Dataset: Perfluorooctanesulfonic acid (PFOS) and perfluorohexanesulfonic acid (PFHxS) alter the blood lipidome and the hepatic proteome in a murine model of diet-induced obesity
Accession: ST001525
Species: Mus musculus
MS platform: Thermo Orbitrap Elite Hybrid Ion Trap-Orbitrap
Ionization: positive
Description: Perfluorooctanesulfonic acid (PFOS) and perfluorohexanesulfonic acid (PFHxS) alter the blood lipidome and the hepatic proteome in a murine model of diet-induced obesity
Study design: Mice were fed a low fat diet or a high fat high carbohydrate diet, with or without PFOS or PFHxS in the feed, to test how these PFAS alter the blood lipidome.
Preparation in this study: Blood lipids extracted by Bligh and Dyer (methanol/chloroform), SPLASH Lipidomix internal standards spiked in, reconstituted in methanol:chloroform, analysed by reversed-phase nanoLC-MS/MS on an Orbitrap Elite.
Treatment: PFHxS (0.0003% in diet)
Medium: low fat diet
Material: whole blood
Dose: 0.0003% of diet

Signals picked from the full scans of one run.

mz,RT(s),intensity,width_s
838.838,7,2.1e4,8
467.102,16,4.6e4,18
350.187,20,4.1e4,13
352.267,29,3.3e4,18
370.314,29,2.2e4,18
431.047,43,3.9e4,13
379.173,43,3.5e4,13
353.157,43,3.3e4,17
369.188,43,2.9e4,13
395.062,43,2.8e4,13
393.298,43,2.5e4,17
363.141,43,1.8e4,17
397.183,43,1.7e4,22
389.178,43,1.6e4,17
413.073,50,7.6e6,20
489.071,50,4.1e6,13
353.070,50,3.0e6,15
565.069,50,1.3e6,13
399.057,50,6.6e5,11
457.099,50,6.4e5,13
381.101,50,5.8e5,20
475.055,50,5.3e5,11
350.287,50,2.0e5,12
355.070,54,4.3e7,32
541.120,54,1.9e7,17
519.139,54,1.4e7,20
415.037,54,1.1e7,24
400.984,54,9.9e5,32
358.066,54,8.8e5,32
477.230,54,3.9e5,35
359.064,54,3.1e5,24
677.176,54,2.4e5,20
367.085,54,2.3e5,11
441.297,54,2.2e5,24
433.204,54,1.9e5,20
376.259,57,1.6e8,20
398.241,57,1.0e8,20
536.165,57,5.1e7,20
503.107,57,3.2e7,24
855.205,57,2.5e7,31
393.286,57,6.9e6,20
758.221,57,6.4e6,31
773.493,57,5.4e6,13
815.213,57,4.8e6,54
751.511,57,3.5e6,10
783.166,57,2.5e6,38
839.174,57,2.0e6,66
691.137,57,1.7e6,45
741.195,57,1.7e6,51
763.177,57,1.6e6,24
377.257,57,1.4e6,16
768.537,57,1.1e6,13
540.158,57,1.0e6,20
753.613,57,7.3e5,66
507.100,57,6.2e5,20
507.354,57,6.0e5,20
565.283,57,5.9e5,57
758.570,57,5.6e5,77
725.163,57,5.5e5,60
521.257,57,5.4e5,51
870.221,57,5.1e5,38
653.335,57,4.5e5,87
915.171,57,4.3e5,31
543.101,57,4.1e5,31
481.262,57,4.0e5,32
615.139,57,3.7e5,53
695.132,57,3.6e5,51
780.209,57,3.3e5,41
449.348,57,3.3e5,47
469.081,57,3.0e5,24
1099.299,57,2.9e5,47
433.082,57,2.7e5,44
787.162,57,2.6e5,35
475.364,57,2.5e5,16
523.132,57,2.4e5,13
381.279,57,2.2e5,21
613.340,57,2.1e5,17
877.186,57,1.6e5,32
1077.261,60,2.2e7,66
718.574,60,9.0e5,83
617.118,60,5.7e5,51
869.221,60,5.3e5,66
968.246,60,4.0e5,70
732.553,60,3.0e5,83
384.236,60,3.0e5,36
1300.317,60,2.6e5,59
727.161,60,2.5e5,44
607.116,60,2.4e5,28
621.113,60,2.4e5,48
1009.240,60,2.2e5,54
1017.258,60,2.0e5,28
766.537,60,2.0e5,55
527.159,60,1.9e5,27
471.097,60,1.9e5,20
427.089,64,9.7e5,28
799.182,64,7.5e5,60
1023.237,64,6.9e5,60
709.148,64,6.0e5,87
763.593,64,5.4e5,80
788.607,64,5.2e5,28
746.569,64,4.7e5,73
609.309,64,4.7e5,87
437.236,64,3.7e5,35
747.609,64,3.2e5,80
373.104,64,2.9e5,16
697.361,64,2.8e5,87
365.106,64,2.7e5,28
569.314,64,2.6e5,44
549.074,64,2.6e5,20
473.040,64,2.3e5,24
768.589,64,2.1e5,91
910.216,64,1.9e5,28
357.013,64,1.7e5,24
1037.269,67,1.7e7,63
351.091,67,1.1e7,27
352.090,67,1.7e6,24
563.089,67,1.1e6,31
639.088,67,4.8e5,32
531.118,67,3.7e5,28
525.288,67,3.1e5,48
473.076,67,3.0e5,35
613.181,67,2.3e5,50
1097.300,67,2.3e5,41
358.070,67,1.9e5,20
784.585,67,1.6e5,24
1153.279,70,3.6e6,70
1111.287,70,2.4e6,63
965.249,70,2.3e6,80
1113.286,70,2.3e6,63
577.126,70,2.1e6,83
1226.299,70,1.3e6,73
931.203,70,1.1e6,38
1091.276,70,5.9e5,66
356.074,70,4.9e5,25
772.584,70,3.5e5,83
1260.326,70,2.9e5,50
720.591,70,2.3e5,64
873.200,70,2.2e5,47
693.153,70,2.1e5,53
774.252,70,2.0e5,28
1262.324,70,1.8e5,28
1019.258,70,1.8e5,38
786.600,74,5.6e6,83
487.092,74,4.0e6,41
1151.280,74,3.5e6,70
409.175,74,2.4e6,12
734.569,74,1.2e6,83
387.193,74,1.2e6,25
1186.306,74,1.1e6,63
892.230,74,5.8e5,70
746.606,74,5.3e5,73
1005.221,74,4.9e5,62
1044.263,74,3.5e5,57
726.163,74,3.3e5,66
927.247,74,2.8e5,57
1098.300,74,2.7e5,50
713.107,74,2.6e5,45
681.134,74,2.2e5,42
1021.237,78,8.3e5,63
788.613,78,6.3e5,53
786.164,78,5.1e5,42
744.590,78,2.3e5,87
778.211,82,5.1e5,44
811.603,85,2.1e5,37
411.094,88,1.5e8,13
389.112,88,2.0e6,17
415.087,88,1.4e6,9
637.108,88,6.4e5,51
418.995,88,5.2e5,55
396.068,88,3.9e5,41
605.136,88,3.7e5,87
401.984,88,2.9e5,87
577.105,88,2.9e5,53
1261.324,88,2.4e5,47
550.022,88,1.9e5,74
755.154,88,1.7e5,20
760.585,91,2.5e7,83
633.150,91,1.4e7,64
425.109,91,1.3e7,63
707.168,91,5.7e6,79
963.250,91,3.0e6,73
787.603,91,2.6e6,83
1112.288,91,2.4e6,63
524.371,91,2.3e6,83
709.166,91,2.1e6,76
889.232,91,1.9e6,73
1225.299,91,1.3e6,73
1187.305,91,1.1e6,66
686.182,91,8.7e5,76
563.074,91,8.3e5,87
1022.238,91,7.8e5,60
967.247,91,6.8e5,70
735.572,91,5.8e5,87
447.099,91,5.5e5,79
1007.218,91,5.3e5,69
987.211,91,5.1e5,83
1116.284,91,5.0e5,70
789.621,91,4.0e5,83
719.577,91,3.9e5,83
754.617,91,3.9e5,73
668.176,91,3.7e5,79
893.228,91,3.5e5,76
710.148,91,3.1e5,87
1301.318,91,2.9e5,63
679.155,91,2.8e5,63
948.219,91,2.8e5,50
547.095,91,2.7e5,57
747.573,91,2.5e5,87
1136.248,91,2.3e5,59
623.040,91,2.3e5,87
1299.317,91,1.9e5,57
814.632,91,1.8e5,24
561.111,95,9.1e6,16
1003.243,95,6.5e6,80
913.193,95,6.1e6,71
782.567,95,5.8e6,87
929.224,95,5.2e6,73
1059.251,95,4.2e6,73
1152.280,95,3.7e6,70
610.184,95,1.9e6,63
1227.299,95,1.3e6,77
521.118,95,1.1e6,67
593.157,95,1.1e6,79
1185.306,95,1.0e6,66
1156.279,95,6.5e5,70
985.233,95,6.3e5,73
784.571,95,6.0e5,83
651.145,95,5.8e5,83
988.211,95,5.7e5,79
647.165,95,5.4e5,63
711.127,95,5.3e5,66
579.106,95,5.1e5,80
653.124,95,4.4e5,76
1006.222,95,4.2e5,69
637.093,95,4.1e5,83
575.143,95,3.9e5,59
612.164,95,3.4e5,45
812.616,95,3.3e5,79
1063.229,95,3.1e5,62
947.218,95,2.7e5,59
547.058,95,2.5e5,20
787.125,95,2.3e5,51
669.156,95,2.1e5,37
785.588,95,1.9e5,52
765.156,98,1.3e7,76
1089.320,98,6.3e5,60
691.173,98,3.1e5,74
611.168,98,2.6e5,46
806.569,98,2.3e5,57
781.187,101,3.5e6,83
687.182,101,5.1e5,80
1161.342,101,3.0e5,56
721.184,101,2.3e5,46
990.210,101,2.2e5,76
1370.382,101,1.9e5,32
573.147,104,1.4e6,71
984.254,104,8.8e5,49
986.233,104,5.5e5,64
1008.241,104,5.3e5,80
1061.290,104,3.5e5,49
926.247,104,2.9e5,56
696.686,104,2.4e5,12
1230.299,104,2.4e5,66
850.250,107,1.5e7,83
1087.322,107,1.3e6,53
808.582,107,1.2e6,87
864.266,107,7.0e5,70
471.060,107,6.5e5,53
804.551,107,5.7e5,83
1294.362,107,5.3e5,49
756.552,107,3.6e5,83
711.163,107,3.4e5,76
810.601,107,2.8e5,87
686.218,107,2.8e5,38
1002.265,107,2.8e5,46
654.124,107,2.8e5,79
733.196,107,2.6e5,26
1160.340,107,2.3e5,63
735.673,107,2.1e5,25
651.124,107,2.0e5,49
1072.306,111,3.6e7,59
760.201,111,2.7e7,45
1054.296,111,2.4e7,46
908.238,111,1.4e7,45
998.288,111,1.3e7,45
924.269,111,9.3e6,45
1146.324,111,7.2e6,59
776.232,111,5.4e6,49
980.277,111,3.3e6,49
708.169,111,3.2e6,79
834.219,111,3.0e6,63
1220.343,111,2.7e6,52
783.571,111,2.6e6,87
912.234,111,2.1e6,49
501.107,111,1.7e6,56
1086.321,111,1.1e6,63
1130.292,111,6.5e5,42
1012.303,111,4.5e5,42
693.708,111,3.9e5,23
569.191,111,3.6e5,46
938.285,111,3.2e5,39
730.717,111,3.2e5,35
560.327,111,2.9e5,63
727.142,111,2.9e5,59
644.207,111,2.8e5,36
603.157,111,2.8e5,87
693.208,111,2.6e5,19
703.575,111,2.5e5,67
1369.382,111,2.5e5,43
996.308,111,2.5e5,39
906.258,111,2.4e5,25
982.255,113,1.3e6,49
475.003,113,8.6e5,87
667.176,113,6.9e5,79
431.068,113,5.2e5,52
774.216,113,4.5e5,45
469.081,113,3.8e5,29
989.209,113,3.4e5,79
433.082,113,2.8e5,20
698.163,113,2.4e5,49
639.072,113,2.3e5,52
785.146,113,2.2e5,87
813.619,113,2.1e5,19
485.113,116,2.7e8,16
355.070,116,4.5e7,16
445.120,116,4.4e7,20
429.089,116,2.6e7,20
463.131,116,1.1e7,16
373.098,116,8.6e6,16
393.286,116,5.8e6,23
628.195,116,5.5e6,49
489.105,116,3.8e6,16
480.158,116,2.9e6,16
359.028,116,2.8e6,52
489.055,116,2.1e6,87
546.353,116,1.3e6,80
358.066,116,1.2e6,13
374.097,116,1.1e6,16
1060.292,116,1.0e6,52
507.094,116,9.7e5,16
470.087,116,6.0e5,16
449.113,116,5.0e5,20
375.095,116,4.5e5,17
698.663,116,4.0e5,61
428.105,116,3.2e5,52
365.106,116,3.1e5,49
357.049,116,3.1e5,17
520.332,116,2.8e5,34
856.243,116,2.7e5,77
534.254,116,2.6e5,28
384.235,116,2.5e5,41
515.123,116,2.5e5,24
565.053,116,2.5e5,71
491.034,116,2.4e5,27
692.406,116,2.4e5,42
922.253,116,2.3e5,38
740.556,116,1.9e5,36
1134.272,116,1.8e5,17
757.555,116,1.7e5,39
702.213,120,6.8e6,43
911.236,120,4.7e6,45
777.232,120,3.7e6,46
700.234,120,1.0e6,34
505.087,120,7.7e5,59
809.586,120,7.2e5,83
455.120,120,5.7e5,34
373.080,120,5.5e5,83
705.190,120,5.4e5,36
985.255,120,5.1e5,43
549.022,120,4.7e5,91
838.215,120,4.5e5,45
439.125,120,2.8e5,49
669.173,120,2.7e5,80
649.162,120,2.5e5,35
648.380,120,2.5e5,63
790.247,120,2.3e5,39
472.060,120,1.8e5,40
635.129,124,5.2e6,17
595.137,124,1.1e6,20
568.191,124,9.5e5,46
494.172,124,8.1e5,34
642.210,124,7.9e5,46
716.229,124,4.1e5,42
477.146,124,3.1e5,24
471.097,124,2.5e5,53
613.147,124,2.4e5,14
559.131,128,3.1e7,87
499.128,128,8.8e6,34
554.176,128,5.4e6,36
537.149,128,8.4e5,39
561.074,128,2.7e5,27
570.188,128,2.5e5,36
625.247,128,1.8e5,14
547.618,131,2.9e6,14
547.118,131,2.6e6,14
575.126,131,2.0e6,21
538.112,131,9.2e5,14
584.127,131,8.9e5,14
545.079,131,8.3e5,34
501.078,131,8.3e5,21
